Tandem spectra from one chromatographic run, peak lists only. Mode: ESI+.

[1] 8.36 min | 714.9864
175.1384, int 100
117.0967, int 88
389.2535, int 56
419.2259, int 54
477.2703, int 48
186.1284, int 48
233.1801, int 47
593.3533, int 44
447.2935, int 42
157.1096, int 42
651.3939, int 40
709.4349, int 39
535.3142, int 35
99.0861, int 32
157.1255, int 32
103.0444, int 31
108.0922, int 31
505.3364, int 29
313.2014, int 26
652.3947, int 25
685.4576, int 23
361.1843, int 22
205.1109, int 22
87.0505, int 21
303.1446, int 21
331.2124, int 20
147.0701, int 19
215.1449, int 19

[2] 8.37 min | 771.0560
117.0963, int 100
175.1376, int 67
711.4500, int 43
115.0798, int 38
447.2938, int 34
233.1781, int 33
186.1250, int 31
133.0901, int 30
769.4824, int 26
99.0866, int 25
595.3685, int 23
137.1105, int 21
157.1276, int 20
108.0908, int 19
157.1126, int 19
653.4099, int 19
421.2444, int 16
131.0788, int 16
283.1794, int 15
654.4194, int 14
505.3374, int 14
389.2552, int 13
305.1620, int 12
506.3456, int 12
291.2183, int 12
176.1405, int 12
313.1961, int 12
331.2100, int 11

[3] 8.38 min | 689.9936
117.0963, int 100
175.1384, int 88
233.1797, int 51
103.0440, int 46
157.1261, int 42
115.0817, int 35
607.3677, int 34
447.2946, int 33
549.3229, int 33
186.1297, int 31
99.0859, int 28
389.2547, int 27
433.2437, int 24
87.0509, int 24
375.2007, int 23
157.1088, int 21
161.0849, int 21
505.3343, int 21
686.4719, int 20
491.2856, int 19
89.0644, int 18
313.1991, int 17
665.4153, int 17
331.2136, int 17
255.1627, int 14
108.0897, int 13
663.9536, int 13
487.3239, int 12

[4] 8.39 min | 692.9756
117.0952, int 100
175.1377, int 76
433.2421, int 63
233.1811, int 58
607.3677, int 54
447.2970, int 50
665.4109, int 48
375.1995, int 46
389.2512, int 43
157.1263, int 42
186.1290, int 40
505.3333, int 39
549.3160, int 39
99.0864, int 38
491.2888, int 36
157.1111, int 32
331.2141, int 32
115.0816, int 29
313.2010, int 28
87.0500, int 25
103.0423, int 25
133.0934, int 23
255.1582, int 21
563.3849, int 20
390.2592, int 20
108.0920, int 20
663.4481, int 19
177.1176, int 19

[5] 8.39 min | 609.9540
389.2552, int 100
117.0960, int 90
447.2937, int 86
175.1381, int 84
331.2112, int 51
133.0911, int 49
505.3378, int 48
157.1104, int 38
157.1255, int 35
583.3340, int 33
563.3768, int 31
89.0657, int 29
313.2007, int 29
186.1297, int 28
371.2393, int 27
291.2185, int 26
108.0917, int 25
233.1787, int 23
115.0797, int 22
606.3963, int 20
81.0363, int 18
607.0452, int 18
309.2311, int 16
429.2915, int 15
448.2954, int 15
584.3361, int 15
279.2308, int 14
503.3114, int 14

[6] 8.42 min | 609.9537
369.3543, int 100
370.3592, int 31
149.1368, int 14
285.2620, int 14
257.2292, int 13
205.1993, int 13
135.1225, int 13
189.1681, int 11
203.1838, int 11
217.1993, int 9
123.1215, int 9
243.2146, int 9
177.1675, int 8
163.1541, int 7
179.1831, int 7
191.1839, int 7
137.1380, int 6
259.2467, int 6
95.0910, int 6
215.1843, int 6
109.1061, int 6
121.1058, int 6
147.1219, int 6
161.1380, int 5
175.1522, int 5
117.0961, int 5
151.1533, int 5
229.1978, int 5

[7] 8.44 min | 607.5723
369.3549, int 100
370.3579, int 29
285.2620, int 15
149.1375, int 14
203.1838, int 13
189.1683, int 12
257.2304, int 12
205.1989, int 11
163.1526, int 10
135.1214, int 10
217.1986, int 10
109.1068, int 8
243.2138, int 8
123.1221, int 7
191.1834, int 7
95.0909, int 7
215.1834, int 7
161.1381, int 6
175.1520, int 6
179.1835, int 6
177.1689, int 6
287.2766, int 6
137.1383, int 6
259.2456, int 6
121.1066, int 6
147.1226, int 6
229.1998, int 6
151.1535, int 5

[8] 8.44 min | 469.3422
187.0410, int 100
188.0443, int 14
205.0539, int 5
467.3093, int 4
149.1015, int 4

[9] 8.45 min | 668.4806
117.0963, int 100
175.1383, int 85
665.1018, int 35
665.4288, int 35
117.0592, int 34
447.2911, int 34
99.0863, int 33
389.2526, int 32
115.0810, int 31
157.1264, int 30
233.1785, int 30
621.3910, int 26
505.3033, int 25
447.2585, int 24
505.3325, int 23
563.3362, int 19
186.1278, int 19
331.2122, int 19
133.0909, int 18
313.2021, int 18
641.9412, int 17
331.1747, int 15
665.4850, int 15
445.2778, int 14
389.2187, int 13
157.1071, int 13
87.0503, int 13
137.1114, int 13

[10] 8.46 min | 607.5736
369.3539, int 100
370.3569, int 27
135.1222, int 15
163.1517, int 14
285.2603, int 13
149.1369, int 13
257.2313, int 12
109.1071, int 12
189.1684, int 12
203.1839, int 11
205.2007, int 11
215.1839, int 11
217.1989, int 10
137.1382, int 10
259.2458, int 10
123.1223, int 8
179.1853, int 8
95.0920, int 8
243.2146, int 8
175.1491, int 7
147.1225, int 7
121.1063, int 7
299.2764, int 6
191.1840, int 6
229.1972, int 6
81.0758, int 6
151.1533, int 6
219.2124, int 5

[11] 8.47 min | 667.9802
117.0962, int 100
665.1043, int 71
175.1394, int 68
664.7623, int 67
665.4343, int 50
563.3448, int 50
389.2188, int 37
447.2581, int 36
233.1767, int 35
621.3823, int 33
117.0591, int 33
157.1256, int 31
115.0798, int 31
389.2554, int 31
641.9394, int 29
157.1069, int 26
641.4482, int 25
505.2964, int 25
447.3011, int 23
665.7690, int 23
108.0915, int 22
133.0919, int 22
99.0861, int 20
664.4504, int 20
313.2054, int 19
331.2172, int 17
233.1425, int 14
291.2220, int 14

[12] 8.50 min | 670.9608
117.0958, int 100
447.2927, int 79
175.1361, int 71
389.2514, int 61
233.1793, int 57
389.2186, int 56
669.4291, int 49
505.3063, int 44
621.4020, int 36
157.1081, int 35
563.3444, int 31
641.4383, int 30
115.0808, int 30
186.1122, int 29
641.9308, int 29
117.0610, int 27
331.1762, int 27
99.0867, int 25
642.4437, int 24
610.4115, int 24
215.1460, int 21
313.2024, int 19
79.0716, int 19
157.1297, int 19
650.4305, int 18
564.3556, int 16
137.1138, int 15

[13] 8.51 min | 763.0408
117.0962, int 100
175.1383, int 99
233.1788, int 45
157.1281, int 41
103.0443, int 41
389.2545, int 39
115.0806, int 33
99.0865, int 31
87.0503, int 28
405.2113, int 26
637.3812, int 24
447.2920, int 23
695.4248, int 23
157.1086, int 23
313.2038, int 22
759.5169, int 21
186.1291, int 21
753.4639, int 19
108.0908, int 19
215.1494, int 18
521.3001, int 17
579.3307, int 17
505.3361, int 17
463.2539, int 16
291.2226, int 16
563.3755, int 16
331.2130, int 15
347.1683, int 15

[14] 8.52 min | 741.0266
117.0961, int 100
175.1372, int 78
233.1786, int 53
99.0871, int 40
157.1266, int 39
108.0916, int 37
447.2948, int 35
87.0490, int 35
115.0812, int 31
505.3387, int 29
535.3138, int 28
389.2547, int 26
593.3520, int 26
103.0443, int 26
186.1283, int 26
563.3793, int 25
651.3885, int 23
709.4366, int 22
313.2010, int 22
157.1102, int 20
477.2702, int 20
244.1722, int 19
380.2526, int 19
205.1106, int 18
679.4602, int 18
291.2166, int 17
371.2401, int 17
419.2275, int 17

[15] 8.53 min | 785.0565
781.5237, int 100
175.1370, int 64
117.0967, int 59
233.1774, int 45
782.0215, int 38
781.0214, int 32
99.0850, int 29
115.0802, int 27
186.1301, int 26
157.1226, int 23
739.4529, int 17
681.4016, int 15
389.2437, int 14
108.0915, int 14
782.5405, int 13
507.2767, int 13
207.1264, int 12
331.2137, int 12
137.1109, int 10
87.0486, int 10
565.3202, int 9
621.4254, int 9
333.1580, int 9
390.2600, int 8
101.0993, int 8
131.0771, int 8
349.2536, int 8
391.1956, int 8

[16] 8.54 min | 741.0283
117.0962, int 100
175.1373, int 78
233.1781, int 39
447.2947, int 33
115.0807, int 32
157.1261, int 32
99.0858, int 31
186.1290, int 30
389.2548, int 28
87.0503, int 25
709.4340, int 23
651.3992, int 19
157.1081, int 19
505.3362, int 17
108.0903, int 17
371.2428, int 17
205.1107, int 17
409.2692, int 17
593.3561, int 16
419.2259, int 16
535.3123, int 16
563.3793, int 16
477.2710, int 16
737.4996, int 15
313.2004, int 14
621.4230, int 14
215.1550, int 13
103.0459, int 13

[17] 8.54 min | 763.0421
175.1373, int 100
117.0961, int 71
99.0857, int 47
115.0819, int 41
157.1269, int 39
759.5143, int 33
157.1080, int 30
103.0445, int 29
233.1788, int 26
753.4778, int 25
108.0912, int 24
579.3331, int 22
87.0496, int 22
760.0156, int 19
194.1082, int 18
389.2578, int 18
637.3784, int 17
291.2235, int 17
313.2046, int 16
759.0251, int 16
405.2081, int 15
101.1021, int 15
186.1295, int 15
505.3369, int 15
521.2963, int 15
331.2122, int 14
447.2901, int 14
695.4244, int 14

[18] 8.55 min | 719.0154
117.0961, int 100
175.1380, int 80
233.1797, int 53
108.0914, int 42
491.2854, int 39
389.2516, int 36
157.1274, int 32
549.3215, int 30
87.0508, int 27
137.1127, int 26
313.2035, int 26
99.0870, int 25
607.3666, int 24
115.0800, int 23
433.2386, int 21
665.4083, int 20
157.1068, int 18
103.0448, int 17
447.2945, int 16
608.3763, int 14
371.2417, int 12
277.1673, int 12
219.1224, int 12
291.2220, int 12
448.3040, int 11
166.1351, int 11
215.1514, int 10
331.2123, int 10

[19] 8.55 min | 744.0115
175.1367, int 100
117.0960, int 80
157.1271, int 53
389.2539, int 48
447.2970, int 46
593.3498, int 41
186.1271, int 41
535.3099, int 40
233.1765, int 40
651.3915, int 38
99.0859, int 36
505.3413, int 35
709.4355, int 35
477.2691, int 29
157.1113, int 28
563.3799, int 27
103.0445, int 26
313.2019, int 23
679.4686, int 23
87.0508, int 22
108.0903, int 20
331.2120, int 20
177.1207, int 19
594.3514, int 18
621.4175, int 18
361.1860, int 18
448.2921, int 18
371.2419, int 17

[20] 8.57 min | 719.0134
117.0961, int 100
175.1380, int 68
99.0866, int 39
233.1790, int 36
115.0797, int 33
665.4041, int 29
447.2962, int 25
607.3687, int 25
103.0442, int 25
186.1292, int 24
433.2407, int 21
108.0907, int 20
157.1256, int 20
215.1624, int 20
157.1075, int 20
389.2550, int 18
549.3292, int 17
313.2042, int 15
563.3652, int 15
331.2160, int 15
621.4205, int 14
429.2834, int 14
491.2816, int 14
87.0516, int 14
176.1400, int 14
177.1174, int 13
371.2469, int 13
666.4138, int 13

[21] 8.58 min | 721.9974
117.0964, int 100
175.1372, int 96
665.4102, int 51
157.1269, int 49
233.1793, int 48
103.0439, int 47
157.1088, int 45
389.2523, int 43
115.0812, int 38
433.2433, int 37
549.3257, int 37
505.3378, int 35
447.2963, int 34
313.2042, int 33
99.0862, int 32
607.3705, int 30
186.1294, int 25
491.2836, int 25
108.0913, int 24
133.0922, int 21
563.3744, int 21
692.4650, int 19
161.0863, int 18
177.1179, int 15
609.3809, int 15
666.4224, int 15
375.2052, int 14
291.2226, int 14

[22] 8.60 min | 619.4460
117.0963, int 100
540.0051, int 57
133.0914, int 53
175.1398, int 49
389.2541, int 47
115.0807, int 43
505.3345, int 38
597.3438, int 38
233.1785, int 35
177.1161, int 33
87.0501, int 32
447.3040, int 31
99.0868, int 29
563.3812, int 27
108.0923, int 27
299.1407, int 26
157.1074, int 23
539.3015, int 22
481.2607, int 22
331.2113, int 22
313.2032, int 21
475.9943, int 21
617.4425, int 20
89.0664, int 18
619.4546, int 18
157.1281, int 17
101.0989, int 15
558.0169, int 15

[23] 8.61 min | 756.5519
117.0964, int 100
175.1393, int 56
233.1791, int 40
447.2949, int 37
157.1270, int 25
115.0824, int 20
186.1293, int 20
681.4409, int 20
739.4732, int 18
389.2552, int 17
449.2808, int 17
99.0865, int 16
565.3505, int 16
313.2021, int 15
137.1120, int 15
623.3985, int 15
133.0908, int 15
108.0922, int 15
753.4790, int 14
89.0659, int 13
176.1405, int 13
157.1074, int 13
507.3152, int 13
244.1713, int 13
740.4857, int 12
505.3350, int 12
177.1164, int 10
333.1873, int 10

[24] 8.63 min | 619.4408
540.0054, int 100
117.0964, int 100
447.2945, int 84
133.0903, int 82
177.1161, int 74
389.2533, int 69
505.3352, int 67
115.0808, int 61
175.1375, int 50
539.3080, int 50
481.2725, int 45
371.2423, int 40
513.3179, int 40
597.3404, int 37
563.3727, int 37
331.2086, int 36
397.2325, int 34
477.9893, int 34
87.0497, int 33
99.0870, int 30
233.1812, int 30
255.1571, int 28
186.1304, int 28
157.1281, int 26
542.3332, int 26
319.2276, int 26
415.9683, int 25
617.4713, int 23

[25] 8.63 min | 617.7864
117.0962, int 100
389.2533, int 74
175.1380, int 60
87.0492, int 54
540.0043, int 53
505.3355, int 49
133.0910, int 48
313.2034, int 44
89.0648, int 42
99.0847, int 40
233.1773, int 40
108.0906, int 39
177.1157, int 39
481.2648, int 39
447.2954, int 35
157.1100, int 34
331.2088, int 34
615.3943, int 34
484.2994, int 32
563.3838, int 30
539.2977, int 29
115.0818, int 29
448.2985, int 29
166.0951, int 26
597.3429, int 24
571.3595, int 23
390.2545, int 21
371.2368, int 20

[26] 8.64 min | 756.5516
175.1390, int 100
117.0967, int 58
157.1268, int 49
115.0796, int 39
233.1771, int 36
505.3337, int 32
623.4017, int 27
681.4395, int 26
313.2018, int 25
447.2919, int 25
177.1162, int 24
739.4801, int 21
711.9662, int 19
133.0891, int 18
389.2602, int 18
371.2403, int 18
507.3134, int 17
186.1297, int 17
99.0842, int 16
565.3598, int 14
391.2310, int 14
754.4605, int 14
403.2389, int 13
621.4091, int 13
563.3820, int 13
390.2505, int 12
564.3867, int 12
235.1638, int 12

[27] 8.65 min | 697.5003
117.0959, int 100
175.1380, int 79
679.4285, int 40
447.2543, int 38
115.0799, int 36
87.0504, int 35
99.0858, int 34
621.3846, int 33
389.2169, int 31
563.3420, int 29
133.0907, int 28
233.1802, int 28
157.1279, int 25
291.2179, int 25
389.2526, int 23
331.2111, int 22
81.0367, int 22
313.2025, int 22
306.2821, int 21
117.0602, int 20
177.1178, int 20
186.1292, int 20
108.0908, int 19
157.1087, int 19
505.3337, int 18
622.3899, int 17
680.4327, int 17
505.2976, int 15

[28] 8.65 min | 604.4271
117.0955, int 100
447.2963, int 64
175.1375, int 54
389.2538, int 54
133.0896, int 38
313.1996, int 36
495.2740, int 35
563.3806, int 35
553.3185, int 33
157.1256, int 32
505.3370, int 29
115.0800, int 28
233.1787, int 27
437.2416, int 26
89.0644, int 20
331.2139, int 18
371.2416, int 17
433.2589, int 17
462.2859, int 17
99.0856, int 16
157.1071, int 16
448.2974, int 15
506.3466, int 13
375.2271, int 13
404.2450, int 13
491.3094, int 13
144.0792, int 13
496.2857, int 12

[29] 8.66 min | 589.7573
117.0957, int 100
389.2514, int 80
447.2957, int 60
175.1373, int 42
331.2104, int 40
133.0913, int 39
115.0787, int 38
509.2931, int 37
371.2412, int 37
393.2111, int 29
567.3327, int 28
99.0865, int 26
233.1785, int 26
313.2003, int 25
445.2766, int 24
505.3314, int 24
527.3304, int 24
451.2563, int 24
87.0507, int 23
177.1190, int 23
506.3384, int 21
563.3799, int 21
585.8853, int 19
440.2693, int 19
157.1292, int 19
81.0375, int 17
144.0836, int 17
448.2901, int 16

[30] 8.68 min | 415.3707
151.0801, int 100
191.1114, int 22
152.0838, int 13
177.0958, int 9
205.1254, int 5
123.0848, int 4
192.1164, int 3
165.0971, int 3
163.1187, int 2

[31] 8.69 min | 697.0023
117.0959, int 100
233.1793, int 49
175.1377, int 43
157.1259, int 38
505.2994, int 33
99.0866, int 32
389.2510, int 30
693.4633, int 30
447.2596, int 29
621.3801, int 28
133.0908, int 27
115.0797, int 25
186.1280, int 25
447.2988, int 24
563.3493, int 21
87.0495, int 20
505.3353, int 20
563.3835, int 17
679.4329, int 17
117.0612, int 17
680.4357, int 16
693.9801, int 16
175.1027, int 16
670.4586, int 16
101.1026, int 15
108.0921, int 15
331.1732, int 13
694.4974, int 13

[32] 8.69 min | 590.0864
117.0972, int 100
389.2554, int 62
447.2978, int 55
567.3366, int 45
393.2130, int 40
175.1371, int 38
133.0920, int 35
157.1262, int 33
331.2129, int 32
313.2030, int 26
371.2436, int 26
99.0880, int 24
563.3708, int 24
505.3169, int 23
448.2987, int 22
255.1617, int 20
89.0654, int 19
451.2536, int 19
87.0499, int 18
233.1780, int 18
498.3117, int 16
503.3210, int 16
213.1309, int 15
429.2866, int 15
437.2397, int 14
177.1176, int 14
221.1419, int 14
115.0820, int 14

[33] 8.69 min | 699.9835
175.1358, int 100
117.0952, int 94
233.1800, int 53
505.3016, int 49
563.3481, int 45
389.2443, int 43
157.1104, int 40
447.2909, int 38
447.2645, int 36
389.2131, int 35
306.2776, int 35
186.1261, int 32
621.4212, int 30
89.0653, int 28
679.4233, int 28
698.4267, int 26
117.0604, int 25
670.9579, int 25
331.2129, int 25
108.0924, int 24
670.4540, int 24
313.2081, int 23
505.3420, int 22
506.3308, int 22
639.7638, int 22
419.2617, int 21
622.3896, int 20
115.0785, int 20

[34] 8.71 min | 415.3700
151.0800, int 100
191.1120, int 20
152.0851, int 11
177.0961, int 6
205.1266, int 6
123.0849, int 3
192.1161, int 3
165.0952, int 2

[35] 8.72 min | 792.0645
117.0959, int 100
175.1376, int 70
233.1784, int 50
157.1276, int 36
115.0800, int 32
103.0457, int 30
87.0510, int 26
389.2555, int 25
505.3391, int 24
186.1287, int 24
695.4203, int 22
157.1074, int 21
637.3865, int 21
99.0845, int 20
753.4647, int 20
447.2937, int 19
621.4167, int 19
313.2005, int 18
521.2950, int 17
108.0906, int 16
463.2501, int 14
133.0896, int 14
579.3411, int 14
788.5324, int 14
331.2113, int 12
563.3730, int 12
194.1071, int 12
405.2116, int 11

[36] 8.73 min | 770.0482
117.0965, int 100
175.1372, int 66
233.1777, int 38
99.0863, int 31
103.0436, int 31
186.1278, int 31
767.4792, int 26
87.0509, int 26
593.3542, int 25
651.3953, int 24
157.1096, int 22
447.2947, int 22
535.3085, int 22
709.4320, int 21
389.2542, int 21
115.0808, int 20
157.1263, int 19
331.2099, int 19
563.3782, int 18
505.3369, int 17
477.2698, int 16
291.2198, int 15
768.4850, int 14
147.0694, int 14
361.1821, int 14
81.0373, int 14
108.0912, int 13
205.1133, int 12

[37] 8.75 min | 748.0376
117.0961, int 100
175.1371, int 82
744.8449, int 81
745.1786, int 80
745.5166, int 62
233.1774, int 49
745.8439, int 38
157.1277, int 34
665.4078, int 34
99.0851, int 32
115.0805, int 31
186.1288, int 29
389.2522, int 29
108.0912, int 26
607.3685, int 25
433.2462, int 25
723.4520, int 22
177.1191, int 22
491.2861, int 21
447.2964, int 20
549.3262, int 20
666.4138, int 17
133.0895, int 16
375.2014, int 16
746.1849, int 14
87.0489, int 14
371.2423, int 13
137.1122, int 13

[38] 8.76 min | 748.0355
745.1859, int 100
744.8484, int 90
117.0977, int 80
745.5183, int 77
175.1376, int 75
157.1268, int 46
745.8519, int 38
233.1773, int 31
99.0844, int 28
447.2948, int 26
389.2581, int 25
607.3683, int 25
723.4514, int 22
87.0503, int 21
549.3276, int 20
186.1277, int 19
563.3806, int 19
491.2868, int 19
103.0438, int 19
433.2482, int 19
665.4102, int 19
375.2005, int 17
505.3346, int 17
115.0797, int 16
724.4568, int 15
219.1283, int 15
331.2094, int 15
385.2428, int 15

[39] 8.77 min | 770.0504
175.1371, int 100
117.0968, int 85
766.5175, int 44
157.1267, int 37
115.0812, int 35
767.0255, int 29
186.1276, int 29
233.1761, int 28
99.0864, int 27
767.4891, int 26
291.2231, int 25
535.3107, int 22
108.0921, int 22
389.2569, int 20
709.4353, int 19
563.3885, int 18
505.3434, int 18
331.2149, int 17
87.0487, int 17
419.2298, int 16
177.1211, int 16
477.2674, int 16
766.0164, int 15
157.1089, int 15
361.1865, int 14
767.5474, int 13
593.3615, int 13
768.4834, int 13

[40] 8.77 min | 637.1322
117.0966, int 100
133.0912, int 68
175.1394, int 62
99.0862, int 50
447.2954, int 41
115.0798, int 36
177.1151, int 36
505.3333, int 34
389.2583, int 33
563.3790, int 30
144.0817, int 26
157.1273, int 23
108.0909, int 21
433.2780, int 21
233.1778, int 21
89.0651, int 20
419.2668, int 18
487.3283, int 18
549.3560, int 18
611.3685, int 17
621.4086, int 17
609.3846, int 17
393.2131, int 16
553.3293, int 14
157.1068, int 14
377.2180, int 14
433.2458, int 13
101.0636, int 13

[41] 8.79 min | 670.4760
117.0963, int 100
447.2955, int 99
389.2533, int 84
505.3370, int 78
175.1380, int 74
563.3760, int 68
621.4201, int 51
233.1788, int 47
186.1291, int 42
331.2116, int 38
313.2018, int 34
157.1261, int 31
506.3365, int 30
157.1094, int 28
371.2422, int 22
255.1633, int 22
448.3002, int 21
99.0850, int 20
622.4218, int 17
81.0370, int 14
390.2571, int 13
503.3245, int 13
564.3824, int 12
108.0928, int 12
429.2851, int 12
561.3561, int 12
115.0814, int 12
244.1674, int 11

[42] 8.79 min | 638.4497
117.0965, int 100
175.1377, int 88
389.2547, int 81
505.3337, int 54
133.0922, int 44
89.0657, int 44
447.2949, int 44
177.1174, int 33
99.0867, int 32
233.1799, int 32
539.3057, int 31
621.4166, int 31
484.2920, int 29
563.3768, int 29
597.3471, int 28
481.2607, int 27
221.1429, int 27
549.3569, int 27
188.1110, int 26
108.0933, int 24
331.2083, int 24
542.3362, int 24
157.1266, int 23
87.0498, int 23
115.0805, int 21
144.0787, int 21
448.3012, int 18
157.1091, int 15

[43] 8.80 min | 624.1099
622.0293, int 100
117.0958, int 10
133.0914, int 9
540.0067, int 9
175.1378, int 8
389.2509, int 6
621.4150, int 5
177.1162, int 4
477.9898, int 4
233.1780, int 4
505.3362, int 4
563.3754, int 4
447.2925, int 4
115.0808, int 4
331.2105, int 4
99.0863, int 4
157.1280, int 3
558.0143, int 3
491.3127, int 3
607.4009, int 3
313.2030, int 3
611.3597, int 3
437.2431, int 3
553.3326, int 3
144.0794, int 3
89.0643, int 2
476.0003, int 2
377.2198, int 2

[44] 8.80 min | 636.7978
117.0958, int 100
175.1367, int 65
447.3001, int 49
505.3362, int 45
389.2542, int 44
539.3044, int 43
133.0898, int 41
233.1782, int 35
597.3477, int 35
563.3764, int 33
89.0662, int 32
144.0834, int 30
99.0863, int 29
481.2635, int 27
87.0503, int 26
157.1250, int 26
157.1089, int 24
331.2128, int 23
621.4215, int 23
634.7432, int 20
506.3360, int 20
542.3394, int 19
513.3171, int 19
426.2570, int 18
108.0916, int 18
448.3002, int 17
455.2742, int 17
313.1983, int 17

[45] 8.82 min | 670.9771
117.0956, int 100
389.2550, int 90
447.2953, int 75
505.3371, int 74
175.1372, int 73
563.3792, int 66
621.4239, int 53
669.4383, int 50
157.1108, int 45
331.2112, int 44
313.2038, int 38
186.1285, int 35
233.1795, int 32
564.3854, int 27
99.0867, int 26
371.2418, int 23
445.2832, int 18
87.0507, int 18
390.2582, int 17
506.3325, int 16
133.0902, int 16
448.2981, int 16
115.0806, int 14
387.2402, int 12
487.3254, int 12
622.4175, int 12
449.2989, int 11
507.3310, int 11

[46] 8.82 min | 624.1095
622.0286, int 100
117.0957, int 14
175.1374, int 11
540.0089, int 10
133.0910, int 9
447.2983, int 8
505.3350, int 7
553.3194, int 6
611.3583, int 5
389.2537, int 5
89.0653, int 5
437.2328, int 4
313.2010, int 4
87.0505, int 4
563.3785, int 4
177.1189, int 4
477.9926, int 4
491.3152, int 4
233.1762, int 4
612.3743, int 3
99.0851, int 3
157.1297, int 3
371.2415, int 3
331.2126, int 3
115.0803, int 3
157.1104, int 3
621.4162, int 3
448.3020, int 3

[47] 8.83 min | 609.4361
117.0965, int 100
175.1374, int 57
447.2931, int 56
133.0906, int 42
177.1172, int 30
87.0515, int 30
233.1761, int 29
389.2501, int 29
89.0652, int 26
99.0867, int 25
505.3375, int 25
157.1253, int 23
563.3793, int 22
81.0369, int 21
313.2007, int 19
567.3373, int 19
393.2106, int 19
371.2352, int 18
509.2991, int 16
535.3525, int 16
449.2802, int 14
451.2556, int 14
188.1075, int 14
255.1591, int 14
564.3917, int 14
103.0442, int 13
166.0956, int 13
197.1204, int 13

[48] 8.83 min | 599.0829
596.3943, int 100
596.0582, int 67
596.7312, int 49
117.0962, int 41
389.2539, int 18
133.0904, int 14
447.2983, int 14
363.1631, int 13
371.2429, int 13
175.1379, int 13
597.0623, int 12
99.0848, int 12
505.3365, int 12
115.0808, int 11
479.2504, int 11
157.1277, int 11
537.2882, int 10
563.3765, int 10
595.3239, int 10
103.0453, int 10
89.0652, int 9
393.2134, int 9
177.1176, int 8
331.2097, int 8
597.3995, int 8
87.0501, int 8
509.2938, int 7
448.3005, int 7

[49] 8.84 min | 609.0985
117.0958, int 100
175.1372, int 54
133.0905, int 49
447.2951, int 47
389.2555, int 47
505.3326, int 44
157.1283, int 42
393.2094, int 40
87.0484, int 40
563.3771, int 31
233.1801, int 30
567.3315, int 28
177.1148, int 27
89.0663, int 25
313.2003, int 25
509.2991, int 23
99.0872, int 23
451.2552, int 22
331.2096, int 20
186.1297, int 19
448.2986, int 16
349.1910, int 15
115.0813, int 14
371.2377, int 14
527.3375, int 14
97.0719, int 13
498.3054, int 13
564.3795, int 13

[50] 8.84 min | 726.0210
117.0964, int 100
175.1377, int 64
157.1273, int 38
233.1789, int 35
99.0864, int 29
87.0498, int 27
505.3026, int 27
621.3848, int 26
447.2947, int 24
563.3423, int 22
447.2610, int 19
186.1266, int 19
389.2499, int 19
117.0607, int 18
389.2196, int 17
679.4282, int 17
115.0787, int 15
313.2029, int 14
108.0912, int 14
137.1121, int 14
699.4775, int 13
291.2204, int 13
157.1070, int 12
177.1176, int 12
176.1412, int 12
703.4613, int 11
331.2105, int 11
448.2985, int 10

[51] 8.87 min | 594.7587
117.0962, int 100
447.2928, int 96
389.2517, int 85
175.1376, int 84
505.3362, int 59
233.1788, int 44
177.1181, int 43
349.1838, int 40
157.1281, int 38
87.0495, int 38
581.3503, int 37
313.2030, int 36
89.0656, int 35
563.3845, int 34
99.0850, int 29
371.2439, int 28
144.0824, int 27
523.3062, int 27
418.2556, int 27
592.3777, int 26
390.2530, int 25
407.2310, int 24
331.2126, int 24
115.0811, int 22
133.0907, int 21
157.1117, int 21
445.2840, int 20
506.3409, int 20

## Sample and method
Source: Mus musculus
Instrument: impact
Sample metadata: treatment: uninfected control; material: feces; time: day 0 post-infection; infection phase: pre; extract: 50% methanol; method: LC-MS C18 positive ESI, maXis Impact; health: healthy; latitude and longitude as deposited: 32.84 N, 117.26 W
Accession: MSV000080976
